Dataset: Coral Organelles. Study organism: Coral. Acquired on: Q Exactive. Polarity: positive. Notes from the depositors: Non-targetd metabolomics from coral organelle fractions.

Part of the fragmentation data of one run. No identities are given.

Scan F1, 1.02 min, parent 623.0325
mass: 125.992 269.934 287.948 289.942 290.925 291.935 309.945 329.953 331.951 333.947 351.959 352.947 353.956 391.982 393.967 395.966 413.975 415.970 416.956 455.986 457.984 475.989 477.988 478.991 540.003 541.006 558.014 623.032
Rel. Int.: 56 101 43 115 56 54 50 65 138 61 85 42 80 59 271 49 202 137 57 240 57 248 440 63 999 148 330 651

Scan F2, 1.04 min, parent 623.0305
mass: 287.945 289.940 331.952 349.965 351.957 393.969 413.975 415.969 455.985 457.983 475.993 477.988 540.004 541.009 558.016 559.018 623.030
Rel. Int.: 43 47 101 39 71 224 115 164 187 54 219 362 963 131 337 39 999

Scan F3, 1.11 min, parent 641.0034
mass: 318.996 331.214 455.971 536.806 538.000 539.987 561.979 581.986 582.019 602.026 603.029 604.022 637.990 641.003
Rel. Int.: 82 57 62 48 70 68 47 55 62 999 192 96 56 282

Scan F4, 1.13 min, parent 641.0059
mass: 243.072 311.991 415.993 479.958 518.006 537.999 540.001 582.017 602.021 603.029 622.071 630.980 641.009
Rel. Int.: 51 46 46 75 53 100 78 56 999 131 48 46 92

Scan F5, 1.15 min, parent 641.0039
mass: 302.972 518.035 539.990 540.026 601.936 602.021 602.994 603.027 640.998
Rel. Int.: 40 42 48 101 53 999 67 142 124

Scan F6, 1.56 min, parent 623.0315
mass: 269.936 287.946 289.943 329.958 331.952 333.948 351.958 353.957 373.961 393.969 413.977 415.971 455.987 457.984 475.992 477.989 540.005 541.007 558.016 623.031
Rel. Int.: 45 45 76 47 131 47 86 46 41 267 142 130 192 60 213 391 999 113 352 914

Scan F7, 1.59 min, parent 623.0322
mass: 289.941 331.951 351.959 353.953 393.968 395.964 413.975 415.970 455.985 457.980 475.992 477.988 540.005 541.008 558.016 559.019 623.032
Rel. Int.: 73 99 88 49 209 42 149 144 172 75 205 373 999 112 353 45 992

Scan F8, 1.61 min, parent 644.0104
mass: 207.947 238.789 285.955 290.841 331.951 338.101 373.955 393.962 394.941 455.983 475.982 489.925 518.006 538.012 542.000 582.003 583.018 586.002 602.022 603.027 604.020 617.949 619.974 622.022 639.899 639.956 641.004 644.011
Rel. Int.: 53 67 64 57 55 59 55 82 73 67 59 53 141 54 61 91 53 51 999 130 116 58 65 51 69 74 185 809

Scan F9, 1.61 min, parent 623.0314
mass: 289.941 291.938 331.953 333.949 351.958 352.945 353.953 373.963 393.970 413.975 415.971 455.986 457.980 475.993 477.989 478.986 540.005 541.009 558.016 623.031
Rel. Int.: 66 51 98 44 87 43 45 40 202 146 119 183 83 237 388 48 999 101 336 980

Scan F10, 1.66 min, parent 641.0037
mass: 380.915 421.109 455.982 477.855 538.025 540.007 550.864 582.011 583.017 602.024 603.018 604.037 622.027 623.979
Rel. Int.: 49 47 70 45 76 82 42 158 53 999 155 41 43 41

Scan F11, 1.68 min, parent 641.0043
mass: 227.972 296.993 517.991 519.989 563.885 582.021 601.966 602.016 603.019 604.022
Rel. Int.: 52 59 68 66 54 112 378 999 225 53

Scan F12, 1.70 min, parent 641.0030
mass: 165.030 353.964 393.964 498.006 518.001 538.010 560.989 581.984 582.022 601.898 602.026 602.971 603.025 637.973
Rel. Int.: 42 49 86 45 82 56 43 43 52 47 999 47 148 66

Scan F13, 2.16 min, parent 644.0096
mass: 206.969 250.957 275.940 289.062 310.998 383.758 388.891 393.968 455.981 456.478 457.972 468.864 476.991 478.999 487.796 518.025 518.998 521.980 538.007 539.973 580.268 582.016 602.022 603.024 617.974 639.910 641.510 644.014
Rel. Int.: 61 66 55 58 67 62 56 106 69 56 60 53 64 69 54 76 68 64 56 56 57 83 999 266 118 99 55 460

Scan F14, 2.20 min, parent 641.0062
mass: 290.929 379.064 402.933 477.982 540.012 562.005 582.021 602.019 603.015 619.941 622.058 641.013
Rel. Int.: 46 42 43 43 83 43 53 999 114 46 44 94

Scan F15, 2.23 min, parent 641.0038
mass: 338.172 393.956 433.989 518.008 520.028 540.020 541.004 582.015 602.026 603.030 637.977 641.000
Rel. Int.: 57 71 64 125 69 111 62 119 999 243 90 208

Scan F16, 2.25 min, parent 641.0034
mass: 274.934 300.943 359.959 374.034 393.969 450.815 476.000 537.987 540.008 582.018 584.044 601.840 602.026 603.025 637.959 640.994
Rel. Int.: 53 42 44 40 56 48 54 46 63 73 42 40 999 136 42 65

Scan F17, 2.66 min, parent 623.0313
mass: 269.933 289.941 290.924 291.937 329.958 331.951 351.958 353.953 373.961 393.968 395.962 413.974 415.971 455.986 457.978 475.992 477.989 478.987 540.004 541.008 558.016 623.031
Rel. Int.: 51 75 44 41 41 119 94 47 41 225 44 151 142 199 66 227 401 46 999 123 335 906

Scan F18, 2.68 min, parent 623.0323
mass: 125.993 269.937 289.941 290.928 329.956 331.952 333.947 351.957 353.955 373.962 393.969 395.965 413.976 415.970 455.986 457.982 475.993 477.988 478.983 540.004 541.008 558.015 559.020 623.031
Rel. Int.: 43 49 74 40 49 117 45 77 57 55 212 44 147 147 219 71 257 415 53 999 112 369 42 915

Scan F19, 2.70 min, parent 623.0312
mass: 269.934 287.943 289.938 290.924 331.951 351.956 353.955 393.965 395.964 413.973 415.971 455.983 457.982 475.990 477.987 478.985 540.004 541.007 558.014 623.032
Rel. Int.: 41 48 69 46 116 94 49 229 53 150 148 200 74 235 395 47 999 111 315 819

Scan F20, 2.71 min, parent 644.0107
mass: 138.988 203.971 215.053 268.979 290.005 292.944 310.933 351.970 371.959 393.954 412.837 413.977 436.022 455.977 483.767 537.366 538.037 540.007 581.919 599.928 602.023 603.002 637.968 640.986
Rel. Int.: 61 61 55 78 62 51 62 62 50 66 54 52 63 121 54 55 104 116 55 51 999 87 67 63

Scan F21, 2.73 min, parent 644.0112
mass: 103.994 167.931 209.046 252.043 254.925 294.009 336.937 371.966 384.048 393.974 410.833 453.996 475.999 477.987 497.508 518.006 533.992 540.027 541.994 562.011 602.023 603.020 604.015 617.973 618.956 619.964 639.954 644.005
Rel. Int.: 57 69 57 70 79 66 63 125 60 59 75 58 83 84 58 117 67 62 63 62 999 181 61 71 69 59 90 632

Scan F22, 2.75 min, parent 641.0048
mass: 125.993 186.080 455.995 519.962 531.356 582.012 600.279 602.026 602.972 603.039 604.021 619.966 630.977 637.973 638.322 641.008
Rel. Int.: 40 49 46 42 61 48 42 999 73 77 44 56 41 43 43 216

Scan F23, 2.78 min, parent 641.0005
mass: 152.060 225.117 379.028 415.007 455.226 455.985 485.106 518.010 519.997 540.009 541.013 545.601 562.002 594.893 602.021 603.031 604.047 619.965 637.985 639.370 640.992
Rel. Int.: 51 50 58 49 48 78 51 51 59 54 46 67 50 42 999 122 58 71 42 66 96

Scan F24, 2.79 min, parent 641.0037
mass: 185.946 455.984 471.530 517.995 539.968 540.026 582.015 601.937 602.020 603.036 622.034 638.357 641.010
Rel. Int.: 40 73 43 67 43 54 67 87 999 152 63 47 153

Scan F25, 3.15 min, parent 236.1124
mass: 98.976 111.046 117.053 134.994 145.026 159.066 160.067 162.963 178.060
Rel. Int.: 225 55 78 266 66 999 57 54 58

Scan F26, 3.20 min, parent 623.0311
mass: 125.992 269.937 287.947 289.943 290.928 291.939 329.959 331.954 333.948 351.960 352.945 353.953 393.970 395.968 413.977 415.972 455.987 457.982 475.993 477.989 478.992 540.007 541.007 558.017 559.021 623.033
Rel. Int.: 43 49 50 80 42 49 49 123 45 98 42 57 227 48 139 146 197 56 225 396 42 999 121 334 46 954

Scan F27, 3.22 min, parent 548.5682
mass: 116.986 156.110 159.066 166.062 168.066 180.104 200.126 202.986 219.018 275.044 295.209 317.051 326.189 335.070 442.283 473.840 492.320 506.985 517.310 542.875 544.020 547.003
Rel. Int.: 49 53 999 45 43 47 64 51 54 105 51 92 48 54 54 45 45 52 54 52 60 85

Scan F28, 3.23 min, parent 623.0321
mass: 125.991 289.943 290.925 331.954 351.961 353.953 393.971 395.966 413.976 415.972 455.987 457.985 475.993 477.989 478.991 540.006 541.009 558.017 559.021 623.032
Rel. Int.: 45 70 41 119 79 42 268 46 145 129 192 71 220 370 49 999 102 322 48 784

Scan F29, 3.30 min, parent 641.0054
mass: 113.083 138.090 156.106 157.101 159.067 186.005 195.100 223.155 247.937 248.151 252.122 267.170 284.203 289.946 302.178 360.230 377.193 390.070 458.027 540.001 582.024 602.028 603.019 625.062 626.335 637.744 638.388 641.003
Rel. Int.: 106 58 140 64 98 56 61 69 61 70 65 61 60 81 69 71 62 57 62 119 73 999 398 65 57 94 62 64

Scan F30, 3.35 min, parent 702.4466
mass: 136.109 155.122 156.102 157.105 184.130 195.086 195.113 197.098 320.721 357.176 453.962 469.970 471.230 475.096 538.951 589.622 591.382 602.011 610.536 624.648 644.008 645.013 660.418 694.432 697.439 698.682 699.752 700.431
Rel. Int.: 129 115 236 180 118 145 648 127 113 176 134 139 129 145 120 139 115 132 127 134 999 184 109 109 122 176 146 148

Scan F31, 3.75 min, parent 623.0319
mass: 125.992 269.937 289.943 290.926 331.953 333.948 351.958 353.956 373.964 393.969 395.965 413.976 415.972 455.987 457.983 475.992 477.988 478.984 540.005 541.006 558.016 623.033
Rel. Int.: 41 41 66 46 120 42 84 57 42 241 61 156 138 217 67 249 432 51 999 109 360 920

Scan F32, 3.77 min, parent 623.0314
mass: 125.992 289.942 331.952 333.949 351.958 353.953 393.970 395.967 413.977 415.971 455.987 457.984 475.993 477.989 478.993 540.006 541.009 558.017 623.033
Rel. Int.: 42 80 121 54 93 50 224 45 133 143 195 62 240 350 45 999 112 333 942

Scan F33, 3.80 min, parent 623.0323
mass: 289.942 291.940 331.952 333.950 351.960 353.954 373.964 393.970 413.975 415.971 455.987 457.988 475.993 477.989 478.985 540.005 541.009 558.018 559.021 623.032
Rel. Int.: 80 41 112 40 116 44 51 262 131 123 196 65 232 426 45 999 121 326 48 946

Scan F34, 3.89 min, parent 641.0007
mass: 106.997 245.148 264.937 302.094 346.949 360.148 374.027 394.962 395.965 538.017 540.004 548.111 582.038 583.028 597.960 602.034 602.156 603.032 603.996 619.975 622.056
Rel. Int.: 61 60 101 71 68 53 69 56 71 56 84 53 54 52 70 999 54 93 62 72 52

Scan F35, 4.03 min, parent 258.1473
mass: 157.087 215.061 215.094 216.099 217.105 228.099 258.147
Rel. Int.: 28 35 598 146 26 33 999

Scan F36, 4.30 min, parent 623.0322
mass: 287.949 289.942 290.927 291.937 311.946 331.953 333.953 351.958 353.955 393.970 395.968 413.976 415.972 455.987 457.985 475.995 477.991 540.006 541.011 558.018 623.034
Rel. Int.: 45 64 45 43 42 103 44 91 41 229 43 135 123 201 80 205 388 999 115 337 904

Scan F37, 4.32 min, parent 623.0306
mass: 287.948 289.939 290.930 291.935 329.955 331.950 351.957 353.954 391.975 393.968 413.975 415.970 416.955 455.983 457.979 475.991 477.987 478.987 540.005 541.005 558.015 623.030
Rel. Int.: 54 95 43 45 42 158 89 43 46 244 141 142 44 214 78 246 413 46 999 116 380 904

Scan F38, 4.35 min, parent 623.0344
mass: 125.991 289.942 290.925 329.956 331.953 333.949 351.959 353.953 373.963 393.968 395.966 413.977 415.972 455.987 457.980 475.993 477.988 478.986 540.005 541.009 558.016 559.016 623.032
Rel. Int.: 45 86 54 44 128 44 115 61 42 253 60 149 126 189 69 246 374 43 999 121 315 57 902

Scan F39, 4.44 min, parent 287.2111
mass: 105.070 203.142 219.173 220.176
Rel. Int.: 48 264 999 186

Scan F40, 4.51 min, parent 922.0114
mass: 131.076 141.104 160.063 178.114 180.107 275.173 279.697 292.156 305.134 310.712 320.196 323.946 395.251 536.984 543.351 573.387 624.053 643.994 644.033 654.728 677.964 789.994 863.257 886.019 886.122 912.083 922.010
Rel. Int.: 27 30 26 28 51 35 29 23 108 33 23 26 30 22 22 26 22 36 25 36 24 70 22 25 24 23 999

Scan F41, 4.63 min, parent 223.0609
mass: 101.987 114.951 128.072 139.010 141.028 153.012 167.066 168.044 169.021 170.036 183.010 191.004 192.005 193.001 207.033 207.113 208.032 209.013 210.014 211.012 212.971 219.094
Rel. Int.: 43 77 54 44 48 41 40 41 62 54 48 572 124 48 999 50 190 549 195 94 43 81

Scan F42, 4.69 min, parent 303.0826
mass: 149.023 150.026 303.083
Rel. Int.: 999 174 156

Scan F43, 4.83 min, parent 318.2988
mass: 114.091 122.105 132.101 133.108 134.113 149.021 150.114 151.117 185.054 237.094 256.289 259.078 260.049 261.132 274.277 275.279 318.296
Rel. Int.: 106 52 265 70 47 54 318 153 67 66 54 70 47 61 275 48 999

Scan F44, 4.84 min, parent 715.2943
mass: 135.114 192.081 198.971 199.108 301.160 326.894 331.034 363.140 365.271 403.188 444.838 453.224 454.162 460.770 467.120 535.084 564.274 657.247 658.283 677.301 715.294
Rel. Int.: 29 36 26 24 30 30 24 25 28 31 30 28 28 28 28 25 32 81 36 29 999

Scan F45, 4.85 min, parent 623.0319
mass: 125.991 269.938 287.945 289.941 290.928 291.940 329.955 331.952 333.953 351.959 353.956 373.963 393.970 395.961 413.975 415.972 455.986 457.983 475.993 477.990 478.987 540.006 541.008 558.016 559.018 623.033
Rel. Int.: 42 46 44 72 44 45 41 128 54 81 60 42 260 48 176 140 216 69 218 412 52 999 127 314 42 860

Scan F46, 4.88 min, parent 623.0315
mass: 125.991 289.941 290.925 291.933 331.953 351.961 353.957 373.964 391.979 393.970 395.965 413.977 415.971 455.987 457.984 475.993 477.989 478.993 540.005 541.009 558.015 559.022 623.032
Rel. Int.: 44 54 42 43 108 73 42 47 40 203 40 141 122 194 71 234 408 51 985 118 354 47 999

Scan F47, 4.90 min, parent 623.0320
mass: 269.935 289.941 290.923 291.936 331.952 351.956 353.955 373.961 393.969 413.976 415.972 455.987 457.981 475.991 477.988 478.986 540.003 541.004 558.013 559.019 623.029
Rel. Int.: 42 60 52 39 107 63 50 43 227 134 149 152 63 238 378 41 945 123 342 38 999

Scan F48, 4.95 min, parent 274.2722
mass: 102.085 112.989 120.983 161.006 161.077 188.972 206.979 213.046 230.251 256.262 258.123 274.273
Rel. Int.: 62 68 79 57 55 58 57 62 62 246 62 999

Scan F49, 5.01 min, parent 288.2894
mass: 106.086 107.051 107.095 116.063 136.022 147.999 159.074 162.981 169.083 175.144 177.016 178.059 187.113 198.179 210.221 222.031 242.245 257.110 266.889 270.273 285.094 288.288
Rel. Int.: 337 41 58 50 47 40 40 47 40 46 46 47 40 40 57 38 106 43 45 57 38 999

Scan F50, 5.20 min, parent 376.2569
mass: 129.071 168.096 195.083 208.143 209.132 210.105 210.132 218.125 219.106 219.140 265.151 274.190 275.176 286.165 292.206 293.185 294.191 302.182 303.185 320.014 366.075 376.254
Rel. Int.: 59 72 59 143 199 62 53 145 90 93 62 88 165 71 278 252 126 465 193 55 61 999

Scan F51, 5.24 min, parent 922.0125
mass: 154.931 177.942 190.952 208.960 213.968 215.962 231.983 305.112 310.866 311.128 323.116 324.121 341.129 342.129 359.142 360.143 361.140 364.144 382.160 421.080 439.093 491.306 509.314 527.324 677.974 789.971 790.968 922.013
Rel. Int.: 12 10 112 10 41 13 9 10 9 52 26 14 194 25 79 12 12 20 15 13 15 27 15 15 9 15 12 999
